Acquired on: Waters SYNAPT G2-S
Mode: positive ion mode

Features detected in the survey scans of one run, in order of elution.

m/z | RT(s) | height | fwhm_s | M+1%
794.7210 | 1027 | 1.0e3 | 49 | -
354.2857 | 1027 | 7.3e2 | 57 | -
803.2521 | 1027 | 6.7e2 | 29 | -
182.1729 | 1027 | 6.6e2 | 64 | -
551.5020 | 1027 | 6.3e2 | 241 | -
796.7431 | 1027 | 5.7e2 | 49 | -
628.4923 | 1027 | 4.4e2 | 28 | -
781.1520 | 1027 | 3.9e2 | 40 | -
732.5443 | 1027 | 3.6e2 | 94 | -
135.0805 | 1027 | 3.2e2 | 49 | -
170.1293 | 1027 | 3.1e2 | 42 | -
345.9877 | 1027 | 2.6e2 | 33 | -
764.5409 | 1031 | 7.9e2 | 60 | -
311.2042 | 1031 | 7.2e2 | 24 | -
121.0401 | 1031 | 6.5e2 | 49 | -
577.1260 | 1031 | 6.4e2 | 117 | -
220.1693 | 1031 | 6.3e2 | 171 | -
520.1381 | 1031 | 6.2e2 | 244 | -
198.1851 | 1031 | 5.0e2 | 85 | -
253.1438 | 1031 | 4.9e2 | 69 | -
441.3214 | 1031 | 4.4e2 | 57 | -
752.2197 | 1031 | 4.3e2 | 57 | -
651.1409 | 1031 | 4.3e2 | 155 | -
202.1794 | 1031 | 4.2e2 | 33 | -
797.6408 | 1031 | 3.6e2 | 28 | -
239.1484 | 1034 | 8.7e2 | 199 | -
223.0652 | 1034 | 7.0e2 | 40 | -
696.4338 | 1034 | 5.9e2 | 36 | -
290.0142 | 1034 | 5.8e2 | 151 | -
262.1801 | 1034 | 5.3e2 | 126 | -
235.1799 | 1034 | 5.0e2 | 53 | -
158.1549 | 1034 | 4.7e2 | 52 | -
780.2401 | 1034 | 4.2e2 | 70 | -
187.1268 | 1034 | 4.0e2 | 42 | -
415.2529 | 1039 | 7.5e2 | 114 | -
824.7755 | 1039 | 6.7e2 | 37 | -
241.2713 | 1039 | 6.5e2 | 64 | -
787.6006 | 1039 | 4.7e2 | 89 | -
686.5507 | 1039 | 4.4e2 | 77 | -
841.6646 | 1039 | 4.2e2 | 25 | -
277.1914 | 1039 | 4.0e2 | 57 | -
781.6964 | 1039 | 2.7e2 | 20 | -
176.1072 | 1043 | 1.0e3 | 227 | -
309.2208 | 1043 | 6.9e2 | 40 | -
817.6682 | 1043 | 6.1e2 | 32 | -
210.1691 | 1043 | 5.5e2 | 45 | -
259.2825 | 1043 | 4.6e2 | 69 | -
459.2774 | 1043 | 4.5e2 | 21 | -
570.4501 | 1043 | 4.5e2 | 25 | -
521.1361 | 1043 | 4.5e2 | 37 | -
418.0353 | 1043 | 4.4e2 | 20 | -
282.2059 | 1043 | 4.2e2 | 138 | -
430.3889 | 1043 | 4.0e2 | 65 | -
250.1915 | 1043 | 4.0e2 | 53 | -
251.1752 | 1043 | 3.9e2 | 32 | -
750.5236 | 1048 | 8.8e2 | 64 | 57
512.4142 | 1048 | 8.1e2 | 131 | -
226.1436 | 1048 | 7.7e2 | 52 | -
836.7514 | 1048 | 7.4e2 | 61 | -
261.1958 | 1048 | 5.8e2 | 81 | -
283.2631 | 1048 | 5.3e2 | 109 | -
222.0855 | 1048 | 5.0e2 | 109 | -
355.2181 | 1048 | 4.7e2 | 37 | -
445.0821 | 1048 | 4.2e2 | 62 | -
242.2835 | 1051 | 9.6e2 | 184 | -
170.1367 | 1051 | 9.4e2 | 166 | -
556.4399 | 1051 | 9.0e2 | 81 | -
803.2512 | 1051 | 9.0e2 | 15 | -
341.3524 | 1051 | 6.3e2 | 154 | -
228.1017 | 1051 | 6.1e2 | 159 | -
835.7606 | 1051 | 5.7e2 | 28 | -
845.6926 | 1051 | 5.4e2 | 33 | -
381.2501 | 1051 | 4.6e2 | 102 | -
223.1804 | 1051 | 4.5e2 | 40 | -
540.1610 | 1051 | 4.5e2 | 44 | -
198.9907 | 1051 | 4.3e2 | 61 | -
711.2141 | 1051 | 4.2e2 | 28 | -
147.0657 | 1051 | 4.0e2 | 94 | -
236.1998 | 1051 | 3.8e2 | 85 | -
163.0979 | 1051 | 2.9e2 | 33 | -
838.2296 | 1056 | 1.1e3 | 57 | -
504.1059 | 1056 | 9.7e2 | 159 | -
786.5952 | 1056 | 9.0e2 | 106 | -
170.1177 | 1056 | 6.8e2 | 293 | -
644.4890 | 1056 | 5.3e2 | 45 | -
123.0557 | 1056 | 4.8e2 | 102 | -
319.2813 | 1056 | 4.7e2 | 62 | -
652.4089 | 1056 | 4.7e2 | 85 | -
584.4756 | 1056 | 4.6e2 | 85 | -
445.1179 | 1056 | 4.1e2 | 45 | -
684.5608 | 1056 | 4.0e2 | 37 | -
182.1904 | 1059 | 1.1e3 | 191 | -
125.1078 | 1059 | 8.7e2 | 199 | -
181.1340 | 1059 | 8.0e2 | 163 | -
371.3255 | 1059 | 6.7e2 | 117 | -
315.1772 | 1059 | 6.2e2 | 40 | -
796.7430 | 1059 | 6.1e2 | 24 | -
399.3580 | 1059 | 5.6e2 | 28 | -
134.0707 | 1059 | 4.6e2 | 44 | -
123.1176 | 1059 | 3.4e2 | 52 | -
740.6703 | 1059 | 3.1e2 | 57 | -
601.4719 | 1059 | 2.9e2 | 20 | -
284.0255 | 1063 | 8.4e2 | 158 | -
354.2839 | 1063 | 7.7e2 | 142 | -
539.1677 | 1063 | 7.6e2 | 40 | -
786.6022 | 1063 | 6.7e2 | 40 | -
277.1047 | 1063 | 6.2e2 | 97 | -
252.1955 | 1063 | 5.0e2 | 65 | -
164.1069 | 1063 | 4.1e2 | 85 | -
788.6227 | 1063 | 4.0e2 | 37 | -
311.2693 | 1063 | 3.7e2 | 24 | -
238.1980 | 1063 | 3.5e2 | 24 | -
372.0645 | 1068 | 8.6e2 | 208 | -
823.7469 | 1068 | 6.6e2 | 85 | -
305.1849 | 1068 | 5.0e2 | 149 | -
227.2007 | 1068 | 5.0e2 | 70 | -
520.3285 | 1068 | 4.0e2 | 45 | -
765.2200 | 1068 | 3.5e2 | 28 | -
725.2325 | 1071 | 9.0e2 | 25 | -
234.1849 | 1071 | 7.0e2 | 122 | -
118.0655 | 1071 | 5.4e2 | 269 | -
292.1896 | 1071 | 5.4e2 | 147 | -
845.7019 | 1071 | 4.9e2 | 24 | -
402.3576 | 1071 | 4.1e2 | 60 | -
369.4263 | 1071 | 3.4e2 | 33 | -
369.3828 | 1076 | 1.1e3 | 206 | -
838.7743 | 1076 | 9.8e2 | 57 | -
195.1226 | 1076 | 8.2e2 | 236 | -
175.1328 | 1076 | 7.2e2 | 89 | -
615.1810 | 1076 | 6.8e2 | 109 | -
328.2097 | 1076 | 5.9e2 | 199 | -
526.4298 | 1076 | 5.8e2 | 57 | -
236.1642 | 1076 | 5.5e2 | 106 | -
847.7424 | 1076 | 4.2e2 | 49 | -
792.6636 | 1076 | 3.4e2 | 25 | -
752.6309 | 1076 | 2.9e2 | 44 | -
710.2123 | 1079 | 8.7e2 | 50 | -
296.2943 | 1079 | 7.8e2 | 142 | -
328.2054 | 1079 | 6.8e2 | 70 | -
224.1301 | 1079 | 6.8e2 | 33 | -
779.1555 | 1079 | 6.8e2 | 37 | -
838.7850 | 1079 | 6.4e2 | 77 | -
211.1808 | 1079 | 6.0e2 | 65 | -
808.7236 | 1079 | 5.8e2 | 94 | -
787.6093 | 1079 | 5.4e2 | 32 | -
271.1509 | 1079 | 4.7e2 | 53 | -
283.1748 | 1084 | 1.1e3 | 248 | -
294.2057 | 1084 | 9.3e2 | 179 | -
615.1734 | 1084 | 6.7e2 | 126 | -
407.3352 | 1084 | 5.4e2 | 138 | -
603.5318 | 1084 | 3.9e2 | 57 | -
427.3865 | 1084 | 3.9e2 | 57 | -
196.1692 | 1084 | 3.8e2 | 33 | -
320.7168 | 1084 | 3.4e2 | 32 | -
165.1382 | 1084 | 3.3e2 | 20 | -
268.9974 | 1084 | 3.2e2 | 15 | -
323.1956 | 1088 | 1.1e3 | 50 | -
322.2118 | 1088 | 8.8e2 | 219 | -
199.1806 | 1088 | 8.8e2 | 134 | -
838.2356 | 1088 | 8.1e2 | 57 | -
520.3319 | 1088 | 6.2e2 | 101 | -
672.5227 | 1088 | 5.2e2 | 114 | -
373.0609 | 1088 | 4.4e2 | 60 | -
248.0586 | 1088 | 4.2e2 | 49 | -
418.0356 | 1088 | 3.8e2 | 45 | -
537.4843 | 1088 | 3.6e2 | 45 | -
797.7344 | 1091 | 5.6e2 | 72 | -
788.6071 | 1091 | 5.4e2 | 137 | -
173.0792 | 1091 | 5.4e2 | 216 | -
512.4196 | 1091 | 5.3e2 | 33 | -
523.4698 | 1091 | 5.1e2 | 37 | -
313.3219 | 1091 | 4.8e2 | 119 | -
540.4443 | 1091 | 4.5e2 | 37 | -
436.3588 | 1091 | 3.9e2 | 37 | -
372.1022 | 1091 | 3.6e2 | 57 | -
837.7610 | 1096 | 1.0e3 | 65 | -
225.1963 | 1096 | 6.8e2 | 28 | -
388.2531 | 1096 | 5.9e2 | 155 | -
459.2793 | 1096 | 5.3e2 | 33 | -
264.1957 | 1096 | 4.7e2 | 114 | -
401.2410 | 1096 | 4.3e2 | 57 | -
101.0601 | 1096 | 4.1e2 | 52 | -
129.0553 | 1096 | 3.8e2 | 45 | -
578.1238 | 1096 | 3.6e2 | 74 | -
570.4550 | 1096 | 3.5e2 | 37 | -
789.6301 | 1096 | 3.3e2 | 49 | -
814.6301 | 1096 | 3.2e2 | 21 | -
167.1548 | 1100 | 7.0e2 | 176 | -
374.3415 | 1100 | 5.7e2 | 97 | -
207.1853 | 1100 | 5.2e2 | 276 | -
794.7040 | 1100 | 4.0e2 | 49 | -
327.0753 | 1104 | 1.0e3 | 28 | -
309.1884 | 1104 | 7.2e2 | 219 | -
380.2935 | 1104 | 7.0e2 | 139 | -
226.1440 | 1104 | 6.4e2 | 94 | -
848.7515 | 1104 | 6.0e2 | 33 | -
308.0251 | 1104 | 5.9e2 | 49 | -
297.0208 | 1104 | 5.5e2 | 33 | -
808.7412 | 1104 | 4.1e2 | 32 | -
413.2649 | 1104 | 3.6e2 | 28 | -
223.1806 | 1104 | 3.6e2 | 24 | -
135.0799 | 1104 | 3.4e2 | 45 | -
308.2353 | 1104 | 3.4e2 | 28 | -
371.2267 | 1108 | 1.2e3 | 224 | -
723.5129 | 1108 | 9.9e2 | 89 | -
786.5920 | 1108 | 6.8e2 | 17 | -
476.3056 | 1108 | 6.2e2 | 236 | -
811.7557 | 1108 | 5.0e2 | 49 | -
162.0917 | 1108 | 4.9e2 | 413 | -
399.2497 | 1113 | 9.4e2 | 175 | -
487.5048 | 1113 | 8.7e2 | 352 | -
178.1228 | 1113 | 7.3e2 | 174 | -
723.5048 | 1113 | 7.3e2 | 85 | -
817.6632 | 1113 | 6.8e2 | 65 | -
347.3122 | 1113 | 6.0e2 | 102 | -
212.1640 | 1113 | 5.1e2 | 170 | -
577.3654 | 1113 | 5.0e2 | 73 | -
235.1808 | 1113 | 4.8e2 | 80 | -
409.1811 | 1113 | 4.4e2 | 57 | -
253.1421 | 1113 | 4.2e2 | 37 | -
195.1544 | 1116 | 7.8e2 | 62 | -
564.3568 | 1116 | 6.2e2 | 183 | -
821.7332 | 1116 | 4.9e2 | 89 | -
540.1588 | 1116 | 4.6e2 | 57 | -
424.3609 | 1116 | 4.6e2 | 37 | -
184.1805 | 1116 | 4.6e2 | 147 | -
149.0964 | 1116 | 3.9e2 | 82 | -
688.5239 | 1116 | 3.8e2 | 60 | -
835.7590 | 1116 | 3.7e2 | 40 | -
136.1125 | 1116 | 3.1e2 | 32 | -
519.1329 | 1120 | 6.5e2 | 49 | -
526.4299 | 1120 | 4.7e2 | 60 | -
311.2015 | 1120 | 4.2e2 | 101 | -
584.4692 | 1120 | 3.9e2 | 45 | -
499.1494 | 1125 | 6.6e2 | 72 | -
170.1655 | 1125 | 5.6e2 | 97 | -
838.7647 | 1125 | 5.1e2 | 65 | -
611.3481 | 1125 | 4.9e2 | 52 | -
320.2936 | 1125 | 4.6e2 | 94 | -
845.6873 | 1125 | 4.2e2 | 40 | -
309.2269 | 1125 | 3.8e2 | 33 | -
409.2778 | 1125 | 3.3e2 | 49 | -
849.7595 | 1128 | 6.9e2 | 33 | -
432.2791 | 1128 | 6.7e2 | 162 | -
181.1579 | 1128 | 4.6e2 | 69 | -
218.1075 | 1128 | 4.4e2 | 97 | -
828.2576 | 1128 | 4.1e2 | 28 | -
324.2008 | 1128 | 4.1e2 | 57 | -
335.1682 | 1128 | 3.8e2 | 28 | -
185.1656 | 1128 | 3.5e2 | 49 | -
810.7015 | 1128 | 2.8e2 | 20 | -
468.3878 | 1133 | 6.4e2 | 378 | -
281.1868 | 1133 | 5.4e2 | 65 | -
808.7306 | 1133 | 4.7e2 | 167 | -
815.6464 | 1133 | 4.4e2 | 21 | -
241.2356 | 1133 | 4.2e2 | 89 | -
787.5997 | 1133 | 4.2e2 | 90 | -
391.3429 | 1133 | 4.2e2 | 101 | -
482.4044 | 1133 | 3.9e2 | 35 | -
693.1758 | 1136 | 9.9e2 | 175 | -
512.4123 | 1136 | 6.9e2 | 105 | -
838.2260 | 1136 | 6.1e2 | 32 | -
225.1955 | 1136 | 6.0e2 | 97 | -
795.7212 | 1136 | 6.0e2 | 241 | -
250.1914 | 1136 | 4.9e2 | 85 | -
797.7429 | 1136 | 4.6e2 | 45 | -
431.0851 | 1136 | 4.5e2 | 50 | -
521.1353 | 1136 | 3.7e2 | 94 | -
164.1069 | 1136 | 3.6e2 | 145 | -
163.0970 | 1136 | 3.2e2 | 35 | -
313.3179 | 1136 | 3.0e2 | 32 | -
290.1749 | 1141 | 6.3e2 | 102 | -
376.3561 | 1141 | 4.9e2 | 207 | -
149.0828 | 1141 | 4.8e2 | 219 | -
816.6404 | 1141 | 4.3e2 | 49 | -
740.4518 | 1141 | 3.3e2 | 82 | -
669.2073 | 1141 | 3.1e2 | 25 | -
710.2093 | 1145 | 8.8e2 | 57 | -
193.1451 | 1145 | 7.5e2 | 105 | -
305.1558 | 1145 | 7.1e2 | 33 | -
224.0597 | 1145 | 6.5e2 | 211 | -
608.3897 | 1145 | 4.5e2 | 57 | -
754.2436 | 1145 | 3.5e2 | 114 | -
688.5146 | 1145 | 3.2e2 | 52 | -
806.7233 | 1145 | 2.8e2 | 28 | -
600.4660 | 1148 | 7.4e2 | 110 | -
318.2785 | 1148 | 5.5e2 | 48 | -
523.4694 | 1148 | 5.4e2 | 72 | -
198.9906 | 1148 | 4.6e2 | 159 | -
824.7722 | 1148 | 4.6e2 | 53 | -
375.2134 | 1148 | 4.4e2 | 49 | -
792.7101 | 1148 | 4.1e2 | 20 | -
298.3470 | 1148 | 3.8e2 | 24 | -
843.6792 | 1148 | 3.7e2 | 89 | -
137.1078 | 1148 | 3.6e2 | 32 | -
311.1160 | 1148 | 3.4e2 | 24 | -
608.3842 | 1153 | 7.0e2 | 142 | -
786.5936 | 1153 | 6.9e2 | 37 | -
726.2358 | 1153 | 6.5e2 | 21 | -
371.1009 | 1153 | 6.0e2 | 89 | -
297.2162 | 1153 | 5.4e2 | 94 | -
690.1919 | 1153 | 5.0e2 | 77 | -
499.1541 | 1153 | 4.8e2 | 52 | -
696.4294 | 1153 | 4.3e2 | 48 | -
523.5989 | 1153 | 3.8e2 | 57 | -
154.1227 | 1153 | 3.6e2 | 97 | -
282.2038 | 1153 | 3.4e2 | 92 | -
363.3099 | 1157 | 9.1e2 | 85 | -
825.7645 | 1157 | 5.0e2 | 57 | -
261.1966 | 1157 | 4.5e2 | 80 | -
784.4861 | 1157 | 4.1e2 | 64 | -
151.1232 | 1157 | 3.5e2 | 37 | -
101.0598 | 1157 | 2.8e2 | 28 | -
631.1094 | 1161 | 5.7e2 | 85 | -
792.6667 | 1161 | 4.6e2 | 48 | -
165.1390 | 1161 | 3.8e2 | 77 | -
629.3069 | 1161 | 3.6e2 | 32 | -
355.2860 | 1161 | 3.1e2 | 45 | -
299.1611 | 1161 | 2.9e2 | 41 | -
849.7664 | 1165 | 5.9e2 | 102 | -
415.2496 | 1165 | 5.3e2 | 113 | -
220.1695 | 1165 | 4.9e2 | 28 | -
694.1802 | 1165 | 4.6e2 | 60 | -
783.1435 | 1165 | 4.5e2 | 93 | -
652.4089 | 1165 | 4.5e2 | 77 | -
308.2310 | 1165 | 4.1e2 | 28 | -
570.5952 | 1165 | 3.9e2 | 102 | -
207.1498 | 1165 | 3.5e2 | 24 | -
224.1754 | 1165 | 3.4e2 | 28 | -
285.2893 | 1165 | 3.4e2 | 28 | -
496.4225 | 1165 | 3.4e2 | 20 | -
789.6192 | 1165 | 3.0e2 | 33 | -
429.2393 | 1170 | 6.2e2 | 62 | -
804.2307 | 1170 | 5.9e2 | 40 | -
723.5114 | 1170 | 5.7e2 | 28 | -
341.3496 | 1170 | 4.8e2 | 33 | -
846.7502 | 1170 | 4.1e2 | 77 | -
782.7236 | 1170 | 4.1e2 | 44 | -
391.3397 | 1170 | 3.2e2 | 61 | -
327.3805 | 1173 | 7.2e2 | 73 | -
823.7450 | 1173 | 5.3e2 | 25 | -
230.1504 | 1173 | 3.4e2 | 45 | -
188.1281 | 1173 | 3.2e2 | 40 | -
313.3203 | 1177 | 5.0e2 | 93 | -
477.2995 | 1177 | 4.5e2 | 41 | -
309.1898 | 1177 | 4.2e2 | 72 | -
389.3959 | 1177 | 3.8e2 | 40 | -
335.1680 | 1177 | 3.7e2 | 48 | -
482.4060 | 1177 | 3.6e2 | 48 | -
811.7472 | 1177 | 3.5e2 | 37 | -
283.1691 | 1177 | 3.3e2 | 33 | -
340.3948 | 1177 | 3.0e2 | 33 | -
689.2037 | 1181 | 9.3e2 | 37 | -
294.2064 | 1181 | 8.1e2 | 37 | -
664.4461 | 1181 | 6.6e2 | 28 | -
283.2628 | 1181 | 4.0e2 | 85 | -
804.2507 | 1185 | 8.1e2 | 57 | -
280.0963 | 1185 | 5.6e2 | 114 | -
836.7714 | 1185 | 4.1e2 | 48 | -
424.3615 | 1185 | 3.8e2 | 57 | -
427.3876 | 1185 | 3.6e2 | 69 | -
540.4441 | 1185 | 3.6e2 | 72 | -
502.3731 | 1185 | 3.6e2 | 98 | -
355.2145 | 1185 | 2.9e2 | 72 | -
753.2402 | 1190 | 4.6e2 | 77 | -
564.3551 | 1190 | 4.1e2 | 93 | -
320.7162 | 1190 | 3.6e2 | 45 | -
632.1131 | 1190 | 2.9e2 | 20 | -
218.1085 | 1193 | 5.4e2 | 102 | -
271.1507 | 1193 | 4.3e2 | 105 | -
533.3413 | 1193 | 4.0e2 | 90 | -
768.6995 | 1193 | 3.8e2 | 65 | -
782.7077 | 1193 | 3.7e2 | 28 | -
181.1585 | 1193 | 3.2e2 | 48 | -
629.3117 | 1198 | 4.0e2 | 25 | -
696.4380 | 1198 | 3.9e2 | 25 | -
496.4191 | 1198 | 3.6e2 | 93 | -
320.2928 | 1198 | 3.3e2 | 45 | -
170.1298 | 1201 | 8.5e2 | 33 | -
786.5966 | 1201 | 5.3e2 | 24 | -
423.2395 | 1201 | 3.8e2 | 33 | -
307.2011 | 1201 | 3.1e2 | 60 | -
517.3503 | 1201 | 2.6e2 | 32 | -
180.9802 | 1201 | 2.5e2 | 53 | -
429.2356 | 1205 | 7.4e2 | 32 | -
242.2861 | 1205 | 6.5e2 | 37 | -
129.1027 | 1205 | 5.8e2 | 57 | -
409.2719 | 1205 | 4.4e2 | 37 | -
193.1702 | 1205 | 3.6e2 | 68 | -
454.2107 | 1205 | 3.5e2 | 85 | -
547.3590 | 1205 | 3.4e2 | 45 | -
237.0784 | 1210 | 3.4e2 | 70 | -
429.2429 | 1213 | 5.4e2 | 35 | -
805.2395 | 1213 | 5.4e2 | 93 | -
371.2207 | 1213 | 4.7e2 | 28 | -
117.1137 | 1213 | 4.6e2 | 52 | -
299.1604 | 1213 | 3.6e2 | 35 | -
694.1818 | 1213 | 3.3e2 | 48 | -
101.0602 | 1213 | 3.1e2 | 80 | -
124.1127 | 1213 | 3.0e2 | 40 | -
